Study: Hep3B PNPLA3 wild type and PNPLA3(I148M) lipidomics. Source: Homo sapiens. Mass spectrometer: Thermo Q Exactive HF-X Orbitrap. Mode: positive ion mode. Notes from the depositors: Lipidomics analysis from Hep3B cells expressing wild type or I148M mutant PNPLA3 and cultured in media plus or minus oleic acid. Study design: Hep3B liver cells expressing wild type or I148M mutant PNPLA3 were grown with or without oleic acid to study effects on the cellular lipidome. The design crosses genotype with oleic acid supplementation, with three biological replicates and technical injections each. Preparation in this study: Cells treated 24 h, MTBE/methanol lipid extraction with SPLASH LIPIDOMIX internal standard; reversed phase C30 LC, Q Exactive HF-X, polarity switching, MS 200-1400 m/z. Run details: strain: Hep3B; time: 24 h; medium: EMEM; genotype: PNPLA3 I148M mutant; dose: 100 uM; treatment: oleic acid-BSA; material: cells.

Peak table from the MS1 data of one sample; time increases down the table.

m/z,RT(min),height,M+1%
1066.3491,10.59,1.7e6,68
1433.1023,10.59,1.0e6,-
703.5183,10.60,7.8e6,-
704.5049,10.60,3.7e6,-
1428.1234,10.60,3.7e6,100
703.4810,10.60,3.6e6,-
703.2165,10.60,1.9e6,-
1459.1200,10.60,1.5e6,98
1418.1367,10.60,1.2e6,-
1444.1048,10.60,8.1e5,-
703.7300,10.62,1.7e6,-
1485.1317,10.62,1.1e6,77
1445.1275,10.63,5.3e6,92
685.5675,10.63,3.8e6,44
391.7774,10.63,1.0e6,-
742.5621,10.65,7.8e6,38
810.5294,10.65,4.9e6,51
710.0759,10.65,4.0e6,-
569.5420,10.65,3.9e6,-
699.1429,10.65,3.8e6,-
376.3953,10.65,3.0e6,-
627.5327,10.65,2.5e6,37
709.5830,10.65,1.5e6,-
1467.1022,10.65,1.4e6,87
702.5072,10.65,1.3e6,-
601.5196,10.65,1.2e6,-
788.5290,10.65,1.0e6,-
716.5553,10.65,8.4e5,-
688.5230,10.65,8.4e5,-
700.1370,10.65,8.2e5,-
704.2202,10.65,8.1e5,-
812.5435,10.66,8.5e6,56
741.5277,10.66,6.8e6,27
667.6139,10.66,5.9e6,40
702.6522,10.66,3.4e6,-
563.5042,10.66,2.4e6,-
723.0488,10.66,1.9e6,46
836.5438,10.66,1.8e6,-
748.5115,10.66,1.3e6,-
774.5304,10.66,1.2e6,-
800.9066,10.66,1.0e6,-
793.5424,10.66,9.4e5,-
756.5942,10.66,9.3e5,-
262.2530,10.66,7.1e5,-
1509.1374,10.67,6.7e6,90
661.5279,10.67,3.8e6,45
778.5357,10.67,3.5e6,51
776.5824,10.67,3.0e6,65
729.6616,10.67,3.0e6,29
558.4852,10.67,2.5e6,52
805.5548,10.67,1.5e6,-
821.5865,10.67,1.3e6,-
665.5995,10.67,1.1e6,-
665.6559,10.69,6.6e6,46
1612.1303,10.69,5.6e6,93
844.5256,10.69,2.7e6,46
818.5903,10.69,2.0e6,-
807.4841,10.69,2.0e6,-
745.6553,10.69,1.9e6,-
274.2737,10.69,1.9e6,-
908.6167,10.69,1.5e6,-
813.3117,10.71,1.9e6,-
1409.1045,10.72,4.0e6,91
1638.1478,10.72,1.7e6,138
1535.1512,10.72,1.3e6,-
1588.1286,10.72,1.3e6,97
201.6386,10.72,8.6e5,-
806.4808,10.73,3.3e6,-
761.6306,10.73,3.0e6,-
798.5294,10.73,2.3e6,54
799.9147,10.73,2.2e6,-
819.5925,10.73,1.0e6,-
201.6436,10.73,9.6e5,-
706.4796,10.76,5.8e6,-
706.4442,10.76,2.6e6,-
365.3047,10.76,1.2e6,-
737.6400,10.78,7.4e6,-
760.6286,10.78,6.7e6,-
744.4960,10.78,5.5e6,35
712.5457,10.78,2.0e6,43
858.5989,10.78,1.6e6,65
589.5186,10.78,9.7e5,-
722.5526,10.79,8.2e6,45
701.0822,10.79,5.9e6,-
712.0559,10.79,5.8e6,-
707.5996,10.79,5.2e6,33
713.0737,10.79,2.6e6,-
723.6002,10.79,2.2e6,-
702.0728,10.81,2.7e6,-
839.6499,10.81,1.5e6,-
825.6091,10.81,1.3e6,-
1444.1779,10.81,1.3e6,86
1489.1031,10.81,1.2e6,-
1570.0849,10.82,1.7e6,82
570.4578,10.82,1.3e6,-
786.5027,10.84,4.8e6,54
1596.0997,10.85,4.0e6,85
1564.1312,10.85,3.6e6,-
770.7371,10.85,1.4e6,-
751.5723,10.85,1.3e6,-
758.3827,10.85,1.2e6,-
770.5076,10.87,2.9e6,48
1623.1176,10.87,1.8e6,-
520.5089,10.88,4.2e6,39
1435.1219,10.88,1.6e6,-
1494.1103,10.88,1.3e6,-
526.4308,10.88,1.2e6,-
802.5930,10.88,1.2e6,-
824.5419,10.88,9.2e5,-
820.5867,10.90,2.1e6,-
518.4926,10.90,1.3e6,-
482.4050,10.90,1.0e6,-
302.7946,10.91,1.3e6,-
664.4911,10.93,3.9e6,41
732.4099,10.94,2.5e6,-
1546.0735,10.94,1.6e6,-
523.4720,10.94,1.3e6,-
726.7897,10.96,7.5e6,-
738.3854,10.96,7.3e6,-
812.5175,10.96,5.2e6,54
739.3995,10.96,3.6e6,-
727.7824,10.96,3.1e6,-
784.0804,10.96,2.8e6,-
797.0747,10.96,2.7e6,-
1544.0625,10.96,1.8e6,-
1946.8433,10.96,1.3e6,-
214.4734,10.97,3.3e6,-
904.5897,10.97,2.7e6,-
882.6131,10.97,2.3e6,-
1461.1377,10.97,1.1e6,-
627.5338,10.98,2.1e6,-
651.5347,11.00,6.4e6,48
722.5110,11.00,2.4e6,-
911.5651,11.00,2.1e6,-
928.5910,11.01,7.3e6,69
1572.1003,11.01,6.8e6,75
732.6524,11.01,5.9e6,-
884.6150,11.01,1.9e6,-
733.6168,11.03,5.3e6,-
733.1923,11.04,1.8e6,-
302.7902,11.04,1.7e6,-
733.4790,11.06,6.6e6,-
1564.1312,11.06,4.3e6,81
732.6749,11.06,3.8e6,-
732.3889,11.06,2.6e6,-
1488.0963,11.06,2.6e6,98
804.5496,11.07,4.8e6,54
732.9128,11.07,3.3e6,-
717.5871,11.07,1.9e6,-
885.6220,11.07,1.4e6,-
752.5229,11.09,3.7e6,-
782.6534,11.09,3.5e6,-
753.5233,11.09,3.0e6,-
1135.3276,11.09,1.7e6,-
1422.0525,11.10,6.0e6,74
577.5198,11.10,5.0e6,50
854.5749,11.10,3.9e6,59
1493.1243,11.12,6.1e6,31
549.4872,11.13,4.4e6,51
1590.1472,11.13,2.5e6,130
1450.0748,11.13,2.1e6,-
302.7943,11.13,1.5e6,-
830.5670,11.14,3.3e6,-
1513.1010,11.14,2.3e6,-
758.4432,11.14,1.9e6,-
812.5967,11.16,3.4e6,-
202.1473,11.17,9.7e5,-
1595.1092,11.19,5.9e6,64
1448.0694,11.19,4.2e6,91
214.4702,11.19,3.9e6,-
862.5578,11.19,2.5e6,-
736.5113,11.20,3.8e6,-
1621.1270,11.20,3.6e6,108
1594.1063,11.20,3.3e6,-
1645.1239,11.20,1.7e6,-
1548.1004,11.22,5.6e6,94
651.5349,11.22,4.0e6,-
506.4930,11.22,3.0e6,-
1616.1612,11.22,2.5e6,82
842.5688,11.23,4.9e6,45
214.4742,11.23,3.8e6,-
1576.0570,11.23,2.9e6,90
765.7277,11.23,2.6e6,-
753.4881,11.23,2.3e6,-
758.5043,11.25,8.5e6,-
1456.0380,11.25,4.8e6,62
758.4652,11.25,3.8e6,-
524.5034,11.25,2.8e6,-
1603.0796,11.26,3.9e6,102
1430.0210,11.26,2.1e6,71
1630.0924,11.26,1.1e6,-
1503.0463,11.28,2.8e6,-
732.4931,11.29,2.9e6,-
758.4422,11.29,2.3e6,-
1529.0616,11.30,3.7e6,51
753.4924,11.30,2.7e6,-
1593.1666,11.30,1.4e6,-
1574.1152,11.32,3.5e6,79
1627.0781,11.32,3.3e6,90
788.5187,11.32,3.3e6,-
654.5529,11.32,1.9e6,-
551.5033,11.33,6.0e6,34
764.7076,11.33,5.1e6,-
779.5406,11.33,2.3e6,-
752.5015,11.35,5.6e6,-
1645.1249,11.35,5.5e6,92
909.5461,11.35,3.9e6,-
1791.1490,11.35,3.7e6,103
772.7763,11.35,3.3e6,-
778.5374,11.35,2.7e6,-
1619.1134,11.35,1.9e6,-
761.3652,11.35,1.6e6,-
766.9280,11.35,1.4e6,-
760.3735,11.36,3.3e6,-
1528.0560,11.38,3.2e6,-
302.7889,11.38,1.6e6,-
1676.0944,11.38,1.4e6,-
766.4554,11.39,6.2e6,55
773.7919,11.39,1.7e6,-
736.5862,11.39,1.5e6,-
758.1953,11.39,1.1e6,-
1515.0620,11.40,8.3e6,42
1553.1242,11.40,2.4e6,-
1672.1451,11.40,2.0e6,-
850.5591,11.40,1.4e6,-
1483.0551,11.42,6.1e6,-
1554.0689,11.42,3.8e6,-
1507.0939,11.42,3.2e6,122
1556.0805,11.42,2.1e6,56
913.5792,11.42,1.7e6,-
930.6060,11.43,5.1e6,60
653.5493,11.43,4.0e6,-
652.5378,11.43,1.6e6,-
1464.1004,11.43,1.6e6,-
1537.0642,11.43,1.1e6,115
1592.1620,11.43,1.1e6,-
1558.0862,11.45,3.9e6,113
810.5264,11.45,1.8e6,-
1568.1648,11.46,5.4e6,-
1576.1301,11.46,2.3e6,-
771.5139,11.46,2.0e6,-
1535.1077,11.46,2.0e6,34
1573.1177,11.46,1.5e6,-
651.5349,11.48,4.5e6,-
1541.0811,11.48,1.9e6,-
313.2735,11.48,1.6e6,-
1509.0796,11.49,3.5e6,31
1447.0327,11.49,1.4e6,-
1432.0380,11.49,1.1e6,-
784.1861,11.49,1.0e6,-
607.3916,11.49,9.8e5,-
1569.1682,11.51,5.3e6,45
1475.0869,11.51,3.5e6,46
764.7158,11.51,3.1e6,-
738.5054,11.51,2.0e6,-
1577.1345,11.51,1.8e6,-
538.5189,11.51,9.3e5,-
672.5251,11.51,7.5e5,-
791.0461,11.52,4.4e6,-
778.2004,11.52,4.1e6,-
779.1914,11.52,2.1e6,-
792.0640,11.52,2.1e6,-
828.6231,11.52,1.8e6,-
1546.0999,11.52,9.5e5,-
723.5102,11.54,5.2e6,66
770.5700,11.54,5.0e6,-
731.6049,11.54,2.4e6,-
822.5399,11.54,1.9e6,-
1458.0551,11.54,1.8e6,101
282.2789,11.54,1.3e6,-
1596.1186,11.54,1.2e6,90
880.5897,11.55,2.3e6,58
665.5993,11.55,9.8e5,-
1501.1026,11.57,4.8e6,50
790.5792,11.57,3.4e6,-
797.5305,11.57,3.3e6,34
1559.1202,11.57,1.9e6,95
863.5639,11.57,1.2e6,-
1527.1192,11.58,5.3e6,42
816.5901,11.58,2.8e6,62
847.6028,11.58,1.0e6,-
564.5347,11.58,9.4e5,-
688.5197,11.58,9.0e5,-
771.5715,11.60,2.2e6,-
736.6564,11.60,1.5e6,-
748.4915,11.60,1.3e6,-
1587.0863,11.60,1.3e6,106
1531.0748,11.60,1.2e6,-
802.6063,11.60,1.1e6,-
1578.0707,11.60,9.0e5,87
628.4982,11.60,7.6e5,-
340.2925,11.60,6.7e5,-
1484.0682,11.61,7.7e6,99
1554.0712,11.61,4.4e6,111
656.5238,11.61,4.1e6,43
1517.0764,11.61,3.2e6,87
834.5266,11.61,2.1e6,-
864.5718,11.61,1.4e6,-
584.4733,11.61,1.1e6,-
762.4868,11.61,8.6e5,-
1523.0864,11.61,6.6e5,-
764.5232,11.63,6.3e6,41
820.5846,11.63,5.9e6,56
1580.0851,11.63,1.9e6,71
1505.0569,11.63,1.3e6,-
214.4727,11.64,2.1e6,-
1462.0828,11.64,1.3e6,101
751.5338,11.64,9.8e5,-
699.6036,11.64,9.4e5,-
705.5255,11.64,9.0e5,-
760.6163,11.64,8.1e5,-
846.6005,11.66,1.7e6,-
687.6313,11.66,1.0e6,-
728.5224,11.67,2.7e6,39
796.5242,11.67,1.4e6,-
1478.1138,11.67,1.3e6,70
1495.1458,11.68,2.5e6,80
653.5501,11.68,2.3e6,46
770.5081,11.68,1.0e6,-
860.5406,11.68,8.4e5,-
757.5567,11.68,7.5e5,-
214.4694,11.70,2.2e6,-
1504.1336,11.70,1.8e6,78
799.5473,11.70,1.3e6,-
816.5740,11.72,6.0e6,38
804.5527,11.72,4.7e6,63
690.5430,11.72,3.1e6,42
615.5348,11.72,1.5e6,-
1520.1493,11.72,1.1e6,-
714.9329,11.72,9.3e5,-
684.6123,11.72,7.5e5,-
1473.1597,11.73,2.5e6,64
892.5887,11.73,1.3e6,-
726.2395,11.73,7.6e5,-
1511.1763,11.74,3.6e6,85
757.6252,11.74,3.3e6,-
777.6022,11.74,2.5e6,-
753.9907,11.76,1.2e6,-
1592.1643,11.76,9.9e5,-
1506.2219,11.77,7.1e6,92
759.7002,11.77,4.2e6,-
751.5999,11.77,2.0e6,-
1485.1617,11.77,1.8e6,110
760.7151,11.77,1.7e6,-
797.6499,11.77,1.3e6,-
1561.1877,11.77,1.1e6,-
1499.1755,11.79,6.8e6,77
753.6933,11.79,6.0e6,44
1537.1927,11.79,4.0e6,96
1493.1347,11.79,1.9e6,63
740.6383,11.79,1.7e6,-
861.6202,11.79,1.7e6,-
678.5070,11.79,1.1e6,-
753.2402,11.79,1.1e6,-
741.6317,11.79,8.4e5,-
691.5115,11.79,8.1e5,-
1052.7090,11.80,5.9e6,60
791.5710,11.80,2.8e6,-
1530.1488,11.80,2.7e6,82
826.5591,11.80,2.5e6,71
682.5401,11.80,1.4e6,-
831.5701,11.82,9.9e5,-
538.5188,11.82,8.9e5,-
1492.1310,11.83,1.7e6,-
788.5938,11.83,1.3e6,-
520.5087,11.83,1.1e6,-
1069.7370,11.83,8.3e5,-
852.5739,11.84,9.9e5,-
860.6164,11.86,2.0e6,-
570.5469,11.86,1.7e6,-
784.6508,11.86,1.2e6,-
1564.2144,11.86,9.1e5,-
743.5027,11.86,8.4e5,-
819.6094,11.88,2.1e6,-
743.6051,11.88,2.0e6,-
710.5604,11.88,1.9e6,-
732.5140,11.88,8.0e5,-
703.5409,11.88,7.8e5,-
1556.1656,11.89,1.5e6,-
750.5810,11.89,1.3e6,-
765.5240,11.89,1.1e6,-
1545.1627,11.89,9.8e5,-
794.5944,11.90,3.2e6,-
777.5625,11.90,1.8e6,54
830.5666,11.90,1.7e6,-
1518.1426,11.90,1.4e6,-
807.6370,11.90,1.2e6,-
571.5507,11.90,7.2e5,-
820.6080,11.92,7.9e6,51
341.3049,11.92,4.7e6,16
601.5188,11.92,4.5e6,47
1508.0702,11.92,2.0e6,87
1488.0992,11.92,1.9e6,72
1563.2086,11.92,1.3e6,-
684.2028,11.92,1.0e6,-
1525.1922,11.92,9.4e5,82
788.5956,11.92,7.2e5,-
686.2020,11.92,6.8e5,-
367.3205,11.93,5.4e6,31
818.6056,11.93,3.0e6,-
